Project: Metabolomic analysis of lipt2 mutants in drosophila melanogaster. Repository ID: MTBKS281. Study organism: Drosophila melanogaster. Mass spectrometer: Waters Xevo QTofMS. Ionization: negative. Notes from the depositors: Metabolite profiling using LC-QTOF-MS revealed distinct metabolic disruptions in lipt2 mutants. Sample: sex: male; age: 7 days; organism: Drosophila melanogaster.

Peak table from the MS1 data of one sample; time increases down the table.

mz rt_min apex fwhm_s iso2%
142.015 9.74 1.2e1 5 -
254.968 9.74 1.2e1 10 -
125.063 9.74 5.3e0 7 -
118.930 9.75 2.3e1 15 -
169.049 9.75 1.2e1 3 -
112.903 9.75 3.2e0 6 -
228.088 9.75 2.0e0 7 -
202.986 9.80 1.3e1 10 -
173.083 9.81 5.1e0 7 -
147.061 9.81 4.1e0 7 -
191.093 9.83 1.5e1 7 -
74.943 9.83 9.9e0 12 -
151.049 9.83 5.1e0 6 -
426.013 9.84 1.6e1 9 -
104.953 9.84 6.1e0 10 -
117.016 9.84 6.1e0 6 -
109.042 9.84 3.4e0 3 -
60.018 9.85 1.1e1 13 -
195.813 9.85 9.1e0 4 -
213.079 9.85 5.1e0 5 -
144.974 9.87 1.0e1 8 -
256.122 9.87 2.0e0 5 -
118.975 9.88 1.0e1 6 -
96.969 9.88 9.0e0 7 -
87.010 9.88 8.1e0 13 -
73.030 9.88 3.0e0 11 -
243.101 9.88 2.0e0 6 -
128.956 9.89 2.7e1 6 -
253.068 9.89 7.1e0 6 -
130.947 9.90 1.2e1 15 -
115.076 9.90 9.1e0 5 -
223.018 9.90 5.1e0 6 -
115.001 9.90 4.0e0 7 -
242.974 9.90 3.0e0 6 -
187.060 9.91 7.1e0 5 -
60.021 9.91 5.1e0 7 -
328.892 9.91 3.0e0 4 -
157.991 9.92 2.5e1 4 -
181.074 9.92 2.3e1 13 -
125.041 9.92 9.1e0 6 -
110.903 9.94 1.3e1 6 -
143.972 9.94 7.0e0 9 -
94.927 9.94 5.1e0 6 -
306.075 9.95 2.2e1 7 -
171.067 9.95 1.1e1 8 -
115.040 9.95 1.1e1 6 -
96.963 9.95 1.0e1 11 -
465.097 9.95 9.1e0 5 -
209.072 9.95 4.1e0 6 -
502.058 9.96 1.6e1 4 -
89.024 9.96 1.5e1 8 -
182.988 9.96 1.2e1 7 -
169.050 9.96 1.2e1 14 -
101.019 9.96 3.0e0 4 -
157.996 9.98 2.8e1 8 -
155.067 9.98 1.1e1 16 -
117.021 9.98 6.4e0 3 -
100.043 9.98 5.1e0 8 -
118.933 10.01 1.9e1 14 -
200.095 10.01 1.5e1 4 -
116.927 10.01 2.5e0 7 -
160.366 10.01 2.0e0 7 -
71.057 10.02 2.0e0 7 -
110.899 10.03 1.8e1 8 -
60.017 10.03 1.1e1 4 -
74.944 10.03 8.1e0 4 -
192.958 10.03 5.1e0 9 -
224.974 10.04 7.1e0 6 -
142.017 10.05 2.2e1 8 -
87.045 10.05 1.2e1 6 -
100.935 10.08 9.1e0 11 -
102.055 10.10 2.0e0 8 -
119.033 10.11 2.1e1 7 -
112.905 10.11 4.1e0 6 -
111.031 10.11 2.0e0 8 -
144.973 10.12 1.4e1 12 -
74.938 10.12 8.1e0 8 -
103.044 10.12 6.1e0 5 -
187.058 10.13 2.6e1 6 -
94.926 10.13 5.1e0 6 -
105.015 10.13 4.1e0 8 -
157.123 10.13 3.0e0 6 -
134.942 10.15 1.5e1 11 -
191.096 10.15 1.1e1 6 -
155.071 10.15 8.8e0 11 -
87.045 10.15 7.5e0 4 -
104.957 10.15 2.0e0 6 -
110.898 10.16 2.0e1 8 -
87.009 10.16 7.1e0 5 -
197.808 10.16 7.1e0 11 -
209.001 10.16 5.1e0 5 -
112.896 10.17 6.1e0 4 -
128.960 10.18 2.9e1 12 -
110.902 10.18 1.7e1 12 -
130.945 10.18 1.4e1 6 -
72.943 10.20 2.8e1 6 -
102.957 10.20 1.4e1 26 -
113.065 10.22 2.0e0 8 -
118.928 10.23 2.3e1 14 -
322.957 10.23 6.1e0 8 -
195.804 10.23 6.1e0 6 -
105.021 10.23 3.0e0 8 -
142.019 10.24 1.9e1 17 -
169.052 10.24 1.0e1 7 -
224.979 10.24 5.1e0 4 -
436.911 10.24 4.1e0 7 -
134.945 10.25 1.4e1 8 -
191.087 10.25 9.1e0 11 -
408.924 10.27 2.0e0 4 -
340.035 10.31 2.0e1 5 -
89.024 10.31 1.8e1 13 -
130.949 10.31 1.3e1 8 -
161.082 10.31 6.1e0 8 -
183.077 10.31 2.0e0 8 -
142.022 10.32 1.8e1 19 -
74.943 10.32 8.1e0 8 -
195.813 10.32 5.1e0 9 -
217.000 10.33 3.0e1 6 -
171.065 10.33 1.1e1 10 -
87.045 10.34 1.1e1 13 -
200.098 10.36 1.5e1 8 -
105.015 10.36 5.1e0 12 -
104.951 10.36 5.1e0 11 -
61.021 10.36 3.0e0 6 -
103.050 10.36 3.0e0 6 -
116.975 10.39 1.7e1 8 -
94.930 10.39 6.1e0 9 -
131.069 10.39 6.1e0 6 -
199.811 10.39 4.1e0 6 -
118.933 10.41 2.1e1 8 -
217.049 10.41 2.1e1 6 -
171.072 10.41 6.1e0 8 -
242.953 10.41 2.0e0 8 -
101.021 10.43 5.7e0 7 -
116.933 10.44 3.0e0 4 -
309.959 10.44 2.0e0 6 -
92.931 10.45 1.6e1 8 -
191.018 10.45 3.0e0 6 -
108.901 10.46 2.6e1 8 -
110.899 10.46 2.0e1 8 -
116.972 10.47 2.5e1 11 -
121.033 10.47 1.9e1 4 -
200.097 10.47 1.8e1 22 -
118.970 10.47 9.5e0 10 -
74.942 10.47 9.1e0 4 -
96.962 10.47 7.1e0 5 -
161.086 10.47 3.6e0 4 -
336.976 10.50 1.1e1 11 -
87.007 10.50 8.1e0 6 -
300.863 10.51 2.0e0 6 -
189.078 10.52 1.8e1 4 -
144.977 10.53 1.5e1 6 -
219.041 10.54 7.1e0 4 -
101.060 10.54 5.1e0 5 -
112.896 10.55 8.1e0 7 -
96.967 10.57 6.1e0 5 -
119.036 10.58 2.6e1 53 -
110.902 10.58 1.8e1 7 -
87.045 10.58 1.2e1 4 -
100.933 10.58 1.0e1 10 -
61.017 10.58 5.1e0 6 -
202.986 10.59 1.1e1 7 -
157.992 10.60 2.4e1 11 -
244.152 10.60 1.3e1 6 -
244.158 10.61 1.2e1 8 -
120.037 10.62 4.1e0 5 -
202.094 10.64 1.3e1 11 -
336.966 10.64 6.1e0 7 -
176.111 10.65 8.0e0 3 -
138.014 10.65 6.1e0 7 -
144.971 10.66 1.2e1 8 -
91.003 10.67 5.1e0 5 -
139.991 10.67 3.1e0 4 -
108.904 10.68 2.8e1 66 -
217.055 10.68 1.4e1 6 -
129.024 10.68 9.1e0 4 -
116.973 10.69 2.3e1 31 -
197.806 10.71 1.0e1 19 -
102.956 10.72 1.6e1 11 -
579.032 10.72 1.4e1 4 -
60.021 10.72 8.1e0 6 -
184.064 10.72 6.1e0 6 -
158.078 10.72 3.4e0 6 -
266.100 10.72 2.0e0 12 -
191.019 10.72 2.0e0 8 -
122.932 10.73 2.0e0 4 -
110.898 10.74 1.6e1 13 -
120.928 10.74 1.0e1 10 -
191.089 10.74 6.1e0 10 -
116.926 10.74 2.0e0 6 -
161.079 10.75 4.1e0 6 -
154.091 10.76 1.7e1 7 -
119.039 10.76 1.2e1 9 -
112.897 10.76 1.1e1 3 -
215.096 10.76 1.0e1 5 -
129.096 10.76 6.4e0 12 -
258.768 10.76 4.1e0 6 -
96.925 10.76 2.5e0 7 -
71.050 10.79 4.1e0 6 -
134.944 10.81 1.3e1 9 -
